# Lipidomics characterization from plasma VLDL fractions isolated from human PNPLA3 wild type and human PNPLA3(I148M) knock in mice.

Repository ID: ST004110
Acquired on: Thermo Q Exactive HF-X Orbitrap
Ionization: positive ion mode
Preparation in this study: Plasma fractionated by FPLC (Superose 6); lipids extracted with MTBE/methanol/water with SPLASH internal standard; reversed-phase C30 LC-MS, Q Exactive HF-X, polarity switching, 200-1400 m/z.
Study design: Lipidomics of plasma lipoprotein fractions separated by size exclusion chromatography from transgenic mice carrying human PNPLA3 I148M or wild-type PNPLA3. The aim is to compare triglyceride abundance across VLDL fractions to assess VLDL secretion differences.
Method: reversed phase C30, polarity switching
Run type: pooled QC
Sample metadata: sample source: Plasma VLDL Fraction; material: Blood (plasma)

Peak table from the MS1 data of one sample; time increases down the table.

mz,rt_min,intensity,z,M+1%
1096.1091,21.51,3.0e5,-,-
814.7147,21.51,2.9e5,-,-
388.2542,21.51,2.6e5,-,-
376.3184,21.52,5.5e5,-,-
650.6339,21.52,4.5e5,-,-
211.1804,21.52,3.0e5,-,-
652.6423,21.52,2.4e5,-,-
940.8326,21.54,5.3e5,-,-
254.1241,21.54,3.8e5,-,-
769.6932,21.54,3.1e5,-,-
691.6999,21.54,3.0e5,-,-
954.0061,21.55,3.7e5,-,-
270.2425,21.55,3.4e5,-,-
858.8833,21.55,3.2e5,-,-
381.1492,21.55,3.0e5,-,-
1099.0917,21.57,4.0e5,-,-
364.3419,21.57,3.9e5,-,-
639.6297,21.57,3.6e5,-,-
740.7026,21.57,3.5e5,-,-
886.9132,21.57,3.5e5,-,-
681.4842,21.57,3.0e5,-,-
997.8606,21.60,1.1e6,1,65
620.5978,21.60,7.6e5,-,-
923.7457,21.60,7.5e5,-,-
371.2766,21.60,7.4e5,-,-
858.7920,21.60,6.1e5,-,-
483.4088,21.60,5.7e5,-,-
244.1655,21.60,4.3e5,-,-
421.3517,21.60,4.0e5,-,-
255.1813,21.60,3.1e5,-,-
225.6991,21.61,9.5e5,-,-
225.7060,21.61,8.5e5,-,-
225.9562,21.61,6.0e5,-,-
559.5560,21.61,5.9e5,-,-
226.1742,21.61,4.8e5,-,-
224.1757,21.61,4.7e5,-,-
664.6449,21.61,4.7e5,-,-
213.0981,21.61,4.2e5,-,-
671.6817,21.61,3.5e5,-,-
268.0142,21.63,8.0e5,-,-
225.9501,21.63,7.0e5,-,-
971.8439,21.63,5.8e5,-,-
337.1043,21.63,5.5e5,-,-
319.1724,21.63,5.4e5,-,-
918.8454,21.64,1.1e6,-,-
1761.5827,21.64,7.8e5,1,132
1033.9127,21.64,7.7e5,1,70
393.3203,21.64,7.6e5,-,-
573.5718,21.64,6.2e5,-,-
995.8008,21.64,5.7e5,-,-
1071.9394,21.64,5.4e5,-,-
522.5087,21.64,5.2e5,-,-
315.1775,21.64,5.0e5,-,-
283.0800,21.64,4.1e5,-,-
380.3368,21.65,1.0e6,-,-
231.0931,21.65,6.7e5,-,-
905.7559,21.65,6.6e5,-,-
986.8889,21.65,6.2e5,-,-
392.3133,21.65,5.3e5,-,-
517.2565,21.65,5.1e5,-,-
791.6888,21.65,4.8e5,-,-
268.1020,21.65,3.9e5,-,-
619.6412,21.65,3.9e5,-,-
498.4002,21.67,8.3e5,-,-
255.1061,21.67,8.0e5,-,-
729.6579,21.67,8.0e5,-,-
212.6979,21.67,7.8e5,-,-
871.7166,21.67,6.6e5,-,-
1709.5550,21.67,6.4e5,-,-
374.3027,21.67,5.7e5,-,-
363.3101,21.67,4.9e5,-,-
269.1717,21.67,4.9e5,-,-
317.1568,21.67,3.8e5,-,-
933.7861,21.68,1.1e6,1,92
212.6917,21.68,8.9e5,-,-
224.8391,21.68,7.2e5,-,-
893.8302,21.68,5.7e5,-,-
534.5442,21.68,5.0e5,-,-
212.9484,21.68,4.7e5,-,-
587.5875,21.70,1.0e6,-,-
211.0964,21.70,4.4e5,-,-
681.5954,21.70,4.4e5,-,-
256.1755,21.70,3.7e5,-,-
629.5505,21.71,7.8e5,-,-
259.2417,21.71,5.0e5,-,-
243.1450,21.71,4.8e5,-,-
269.0644,21.71,4.5e5,-,-
267.2177,21.71,4.5e5,-,-
455.3774,21.71,3.9e5,-,-
277.1404,21.71,3.5e5,-,-
739.7035,21.71,3.4e5,-,-
842.8875,21.71,3.3e5,-,-
212.1492,21.71,3.2e5,-,-
697.5924,21.73,1.1e6,-,-
829.7255,21.73,1.1e6,1,61
745.6976,21.73,5.9e5,-,-
257.2263,21.73,5.2e5,-,-
229.1546,21.73,4.9e5,-,-
204.1594,21.73,2.8e5,-,-
895.8082,21.74,1.1e6,-,-
